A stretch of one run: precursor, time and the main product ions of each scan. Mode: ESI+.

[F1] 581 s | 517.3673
517.3725 / 100
188.9638 / 11
129.1051 / 10
162.0913 / 10
302.9057 / 10
385.7128 / 10
220.9442 / 10
139.0541 / 10
189.0633 / 9
220.0053 / 9
209.0474 / 9
313.2144 / 9
164.9184 / 8
177.1050 / 8
205.9598 / 8
131.0030 / 8
172.8663 / 8
184.0794 / 8
316.9980 / 8
332.2402 / 8
440.9621 / 8
385.0414 / 7

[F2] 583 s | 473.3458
473.3438 / 100
176.9686 / 8
240.0362 / 8
312.1772 / 7
244.8721 / 7
201.0078 / 7
217.0983 / 7
411.8721 / 6
188.9731 / 6
241.1743 / 6
275.1775 / 6
471.2995 / 6
145.0135 / 6
184.9819 / 6
205.0051 / 6
399.2949 / 6
240.2457 / 5
212.8652 / 5
249.0906 / 5
332.9619 / 5
373.9215 / 5
192.9075 / 5

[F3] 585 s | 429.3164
429.3180 / 100
311.2888 / 16
390.2283 / 12
135.0990 / 11
134.1071 / 11
274.9498 / 10
154.9371 / 10
109.1027 / 9
153.0520 / 8
107.0851 / 8
331.2238 / 8
130.0557 / 8
192.8743 / 8
331.1646 / 8
195.8709 / 7
347.8438 / 7
106.0834 / 7
373.3064 / 7
230.9771 / 7
310.1918 / 7
162.0532 / 7
165.0716 / 7

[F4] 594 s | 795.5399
795.5372 / 100
192.0550 / 12
532.8418 / 11
408.9997 / 11
515.9724 / 11
518.7629 / 10
347.0543 / 10
531.2595 / 10
413.2166 / 10
724.9682 / 9
792.7332 / 9
644.0281 / 9
670.5909 / 9
221.1405 / 8
476.1374 / 8
650.8024 / 8
341.2081 / 8
793.6180 / 8
265.1607 / 8
732.9294 / 8
204.0750 / 8
244.9000 / 8

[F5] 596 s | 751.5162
751.5158 / 100
85.0307 / 15
138.0579 / 14
84.0818 / 14
164.9312 / 13
369.0952 / 12
159.0702 / 11
204.0836 / 11
444.3420 / 11
489.0138 / 11
159.0000 / 11
335.2623 / 10
222.9881 / 10
657.0004 / 10
514.8710 / 10
639.8116 / 10
147.0823 / 9
480.8697 / 9
556.6005 / 9
273.1033 / 9
277.2129 / 9
139.0540 / 8

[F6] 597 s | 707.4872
707.4929 / 100
159.8862 / 13
463.8866 / 11
296.0547 / 10
299.9574 / 10
515.3040 / 10
279.2292 / 10
510.1984 / 10
146.9159 / 9
369.2833 / 9
512.0054 / 9
467.8607 / 9
607.1360 / 9
162.0709 / 9
268.9395 / 9
341.9981 / 8
369.8490 / 8
498.8457 / 8
605.8874 / 8
242.1446 / 8
279.1827 / 8
285.1243 / 8

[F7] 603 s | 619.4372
540.0045 / 100
477.9864 / 43
558.0155 / 24
475.9924 / 21
455.9847 / 19
393.9704 / 19
413.9735 / 16
289.9443 / 15
331.9528 / 14
415.9719 / 14
353.9581 / 10
457.9881 / 10
414.9575 / 10
619.4402 / 10
351.9597 / 9
349.9625 / 7
269.9359 / 6
395.9685 / 6
290.9251 / 6
274.9328 / 6
391.9779 / 6
291.9369 / 6

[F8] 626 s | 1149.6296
552.4986 / 100
162.0756 / 30
553.4987 / 28
1149.6255 / 13
598.1512 / 12
261.0334 / 12
554.4954 / 11
437.0593 / 8
599.1329 / 7
137.1311 / 7
555.0210 / 6
600.1530 / 6
247.0518 / 5
812.5338 / 5
144.0621 / 5
550.6592 / 5
958.9823 / 5
223.0862 / 5
315.2799 / 5
616.3625 / 5
162.0457 / 5
298.2712 / 5

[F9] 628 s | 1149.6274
552.4990 / 100
553.5011 / 37
1149.6346 / 21
162.0758 / 17
598.1318 / 17
261.0363 / 15
95.0898 / 7
554.4990 / 6
264.2338 / 5
534.4794 / 5
145.0734 / 5
245.2270 / 4
109.0301 / 4
82.0685 / 4
98.9865 / 4
246.0716 / 4
160.9971 / 4
298.2712 / 4
299.2699 / 4
125.1306 / 4
535.4868 / 4
96.0462 / 4

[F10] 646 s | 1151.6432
554.5098 / 100
555.5191 / 56
162.0740 / 32
598.1335 / 23
1151.6473 / 19
552.4837 / 16
261.0351 / 12
459.0651 / 11
812.8235 / 10
760.1929 / 9
398.0287 / 8
559.1043 / 8
814.5508 / 8
1149.2208 / 8
98.9835 / 8
537.5308 / 8
556.5231 / 8
460.0668 / 7
1090.3413 / 7
252.9751 / 7
694.0672 / 7
404.1107 / 7

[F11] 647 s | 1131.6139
534.4847 / 100
516.4788 / 61
262.2543 / 36
598.1303 / 29
261.0354 / 29
535.4943 / 26
1131.6216 / 19
162.0759 / 18
97.1053 / 16
953.5417 / 16
954.5477 / 13
262.0381 / 13
115.0468 / 13
292.2530 / 12
498.4678 / 12
536.4871 / 11
517.4775 / 9
263.0350 / 9
777.5139 / 9
742.9230 / 8
967.9510 / 8
280.2702 / 8

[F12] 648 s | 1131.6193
534.4874 / 100
516.4781 / 44
535.4915 / 38
261.0381 / 34
598.1365 / 31
1131.6195 / 24
262.2511 / 23
517.4810 / 20
952.5343 / 17
162.0757 / 17
599.1370 / 9
536.4947 / 8
296.2535 / 8
776.5064 / 8
263.2534 / 7
518.4851 / 6
777.5165 / 6
600.1540 / 5
953.5384 / 5
245.2281 / 4
163.0585 / 4
133.1002 / 4

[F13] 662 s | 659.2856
659.2878 / 100
639.3105 / 11
138.0513 / 7
261.0343 / 7
177.9833 / 6
83.0876 / 6
582.2591 / 6
301.1714 / 6
638.3147 / 6
116.0748 / 5
363.8896 / 5
216.8934 / 5
646.8074 / 5
262.2520 / 5
210.9638 / 4
204.0839 / 4
265.2712 / 4
388.2086 / 4
541.8626 / 4
657.5927 / 4
291.2307 / 4
337.0198 / 4

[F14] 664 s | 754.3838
118.0863 / 100
637.3058 / 89
581.2401 / 69
582.2512 / 25
638.3066 / 21
525.1727 / 21
116.0735 / 19
639.3130 / 14
659.2903 / 14
754.3811 / 10
581.9472 / 10
393.0894 / 9
526.1828 / 8
583.2460 / 8
737.7183 / 8
640.3093 / 7
337.0168 / 7
394.0976 / 6
117.0645 / 6
116.1112 / 6
665.7195 / 5
585.6176 / 5

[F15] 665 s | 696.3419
659.2869 / 100
581.2400 / 50
637.3046 / 41
582.2455 / 28
393.0828 / 16
525.1810 / 13
638.3083 / 10
337.0216 / 8
147.1149 / 5
526.1799 / 5
639.3102 / 5
239.0418 / 5
659.4070 / 4
469.1170 / 4
581.4722 / 4
351.1747 / 3
677.3599 / 3
677.3030 / 3
189.1676 / 3
295.1063 / 3
584.8477 / 3
611.9526 / 2

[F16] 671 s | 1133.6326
536.4996 / 100
518.4935 / 42
537.5020 / 40
519.4979 / 39
264.2643 / 27
598.1425 / 25
1133.6368 / 24
261.0373 / 24
954.5529 / 21
296.2501 / 20
162.0718 / 17
538.5160 / 12
382.4124 / 11
518.3829 / 11
599.1284 / 11
520.5015 / 10
952.5833 / 10
324.1358 / 9
247.2675 / 9
320.1075 / 9
540.5162 / 9
610.1486 / 9

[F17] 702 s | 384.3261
384.3286 / 100
306.0526 / 10
112.0319 / 10
208.9296 / 10
292.7867 / 9
137.0916 / 8
225.1490 / 8
132.0520 / 7
210.0289 / 7
210.0894 / 7
348.2855 / 7
190.1640 / 7
319.1116 / 7
300.0679 / 7
129.0419 / 7
213.9051 / 7
381.3310 / 7
162.9100 / 6
203.0454 / 6
184.9819 / 6
127.0372 / 6
154.9594 / 6

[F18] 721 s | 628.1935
355.0677 / 100
223.0638 / 58
285.0087 / 53
356.0677 / 52
225.0411 / 36
357.0705 / 35
371.0979 / 31
359.0266 / 31
299.0604 / 28
266.9964 / 21
281.0494 / 21
207.0280 / 20
283.0493 / 19
300.0714 / 19
208.0288 / 15
373.0865 / 14
341.0119 / 14
297.0765 / 13
149.0466 / 13
282.0579 / 12
372.0972 / 12
301.0681 / 11

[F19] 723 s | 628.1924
355.0695 / 100
225.0413 / 55
299.0618 / 55
223.0640 / 53
356.0678 / 42
281.0480 / 39
224.0647 / 25
357.0640 / 21
285.0089 / 20
371.1012 / 19
359.0335 / 17
341.0197 / 15
287.0000 / 15
149.0422 / 14
429.0792 / 14
267.0007 / 13
167.0497 / 13
372.0997 / 13
283.0450 / 12
360.0260 / 12
300.0602 / 11
342.0244 / 11

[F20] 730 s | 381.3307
381.3294 / 100
311.8331 / 26
119.9584 / 25
109.0301 / 24
252.1312 / 22
99.0626 / 21
220.0998 / 21
97.0445 / 21
184.8900 / 20
249.9575 / 19
111.0365 / 18
164.9900 / 18
146.0449 / 18
240.0239 / 18
307.9269 / 18
91.0522 / 17
215.0145 / 17
205.0079 / 17
143.0853 / 16
194.0719 / 16
198.1707 / 16
238.0994 / 15

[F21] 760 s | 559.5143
559.5110 / 100
176.0694 / 17
115.9655 / 15
191.0397 / 13
519.0486 / 12
128.0747 / 9
557.5723 / 9
224.1328 / 9
242.8477 / 8
256.8606 / 8
200.9655 / 8
265.0768 / 8
175.1245 / 8
351.7897 / 8
181.1163 / 8
466.9154 / 8
147.0389 / 7
156.0603 / 7
215.0144 / 7
307.0099 / 7
557.0418 / 7
225.0685 / 7

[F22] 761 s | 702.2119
355.0689 / 100
356.0732 / 34
359.0257 / 32
285.0086 / 28
371.0991 / 26
299.0633 / 23
357.0693 / 20
341.0210 / 19
225.0437 / 18
360.0251 / 18
149.0446 / 17
223.0653 / 17
266.9920 / 15
429.1004 / 15
342.0175 / 14
298.0965 / 13
373.0905 / 13
281.0538 / 13
445.1238 / 12
297.0812 / 12
224.0604 / 12
358.0645 / 11

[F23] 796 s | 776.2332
355.0686 / 100
223.0639 / 78
356.0685 / 66
299.0578 / 63
359.0273 / 52
281.0495 / 40
341.0174 / 39
371.1004 / 34
285.0084 / 32
372.0980 / 31
225.0411 / 26
429.0894 / 25
357.0636 / 25
360.0287 / 22
430.0928 / 21
149.0408 / 20
445.1142 / 17
342.0078 / 17
300.0587 / 16
301.0652 / 16
374.0988 / 15
224.0554 / 15

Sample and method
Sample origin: Solanum tuberosum
Instrument: maXis Impact
Strain: All Red
Treatment: Baked
Material: potato tuber
Flesh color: Red
Method: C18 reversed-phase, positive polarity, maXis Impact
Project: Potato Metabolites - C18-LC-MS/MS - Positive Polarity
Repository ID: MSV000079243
